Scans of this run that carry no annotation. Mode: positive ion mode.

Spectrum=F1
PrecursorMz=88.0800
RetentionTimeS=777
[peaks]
63.976 [4]
70.066 [26]
88.076 [100]

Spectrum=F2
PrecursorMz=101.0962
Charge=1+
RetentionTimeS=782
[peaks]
58.066 [12]
59.061 [100]
67.011 [5]
74.097 [5]

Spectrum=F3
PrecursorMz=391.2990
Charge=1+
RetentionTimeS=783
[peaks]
57.071 [3]
71.086 [3]
75.027 [14]
79.996 [3]
149.023 [100]
173.096 [5]
198.982 [4]
239.302 [4]
247.286 [4]
267.174 [15]
268.179 [5]
305.775 [3]
391.297 [7]

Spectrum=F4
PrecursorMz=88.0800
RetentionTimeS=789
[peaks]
51.994 [3]
70.066 [19]
88.076 [100]

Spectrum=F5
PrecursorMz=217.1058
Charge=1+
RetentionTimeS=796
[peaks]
71.073 [4]
149.022 [7]
155.070 [18]
173.081 [20]
217.104 [100]

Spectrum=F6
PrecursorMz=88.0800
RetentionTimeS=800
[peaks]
70.066 [17]
81.071 [3]
88.076 [100]

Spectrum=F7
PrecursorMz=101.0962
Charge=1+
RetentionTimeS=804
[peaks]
51.678 [4]
58.066 [9]
58.731 [5]
59.061 [100]
69.179 [6]
71.396 [6]
90.020 [8]

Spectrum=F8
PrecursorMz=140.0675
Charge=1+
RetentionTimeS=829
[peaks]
74.097 [50]
80.076 [4]
80.877 [5]
88.946 [5]
95.086 [6]
99.106 [4]
108.094 [5]
113.936 [6]
124.918 [5]
140.068 [100]

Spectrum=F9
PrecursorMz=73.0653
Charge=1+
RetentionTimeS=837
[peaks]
52.460 [18]
54.404 [17]
55.055 [44]
61.144 [17]
71.135 [19]
73.065 [100]

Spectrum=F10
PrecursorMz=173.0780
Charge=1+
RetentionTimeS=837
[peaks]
81.071 [3]
109.101 [14]
173.078 [100]

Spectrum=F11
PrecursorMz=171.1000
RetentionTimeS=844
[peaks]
69.070 [13]
71.042 [5]
72.045 [9]
83.086 [7]
89.071 [14]
93.070 [7]
107.085 [6]
125.095 [6]
171.099 [100]

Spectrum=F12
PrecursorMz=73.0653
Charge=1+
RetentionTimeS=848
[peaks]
55.055 [100]
56.050 [18]
60.262 [16]
68.045 [18]
73.065 [79]

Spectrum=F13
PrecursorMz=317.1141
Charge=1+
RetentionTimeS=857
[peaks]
84.960 [54]
134.906 [12]
178.895 [62]
190.896 [28]
196.906 [62]
206.891 [52]
208.906 [78]
214.918 [34]
224.902 [40]
226.918 [41]
232.928 [11]
234.885 [57]
252.896 [100]
270.907 [29]

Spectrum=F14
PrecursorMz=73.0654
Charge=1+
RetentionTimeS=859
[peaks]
51.496 [6]
52.681 [6]
53.039 [6]
53.067 [6]
53.422 [5]
53.846 [5]
55.055 [100]
56.050 [10]
61.305 [6]
66.304 [8]
69.809 [6]
71.112 [6]
73.065 [72]

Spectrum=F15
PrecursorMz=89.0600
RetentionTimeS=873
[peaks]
56.965 [6]
61.029 [100]
72.045 [61]
72.081 [7]
89.060 [4]

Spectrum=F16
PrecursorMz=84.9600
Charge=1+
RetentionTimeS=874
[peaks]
56.050 [23]
56.965 [100]
67.017 [90]
67.055 [29]
84.960 [72]

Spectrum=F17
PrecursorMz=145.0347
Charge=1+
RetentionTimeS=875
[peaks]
62.930 [3]
69.034 [4]
78.998 [5]
84.960 [3]
85.946 [5]
97.008 [4]
99.044 [5]
100.112 [9]
103.956 [18]
104.009 [31]
121.966 [13]
122.019 [100]
126.972 [10]

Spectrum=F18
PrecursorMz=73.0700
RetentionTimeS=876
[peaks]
50.826 [4]
53.039 [7]
55.055 [100]
56.050 [8]
65.287 [5]

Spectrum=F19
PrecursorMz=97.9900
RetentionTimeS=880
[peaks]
56.965 [54]
60.898 [3]
69.034 [4]
72.916 [3]
72.938 [60]
77.999 [3]
81.070 [5]
86.007 [5]
87.004 [100]
90.948 [23]
96.009 [14]

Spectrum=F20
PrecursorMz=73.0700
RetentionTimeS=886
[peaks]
53.316 [6]
55.055 [100]
57.343 [6]
60.184 [6]
60.263 [7]

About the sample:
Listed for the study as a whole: Bacteria, Fungi
Instrument: Q Exactive Plus
This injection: material: building material coupon swab; setting: high humidity chamber (94% relative humidity)
Data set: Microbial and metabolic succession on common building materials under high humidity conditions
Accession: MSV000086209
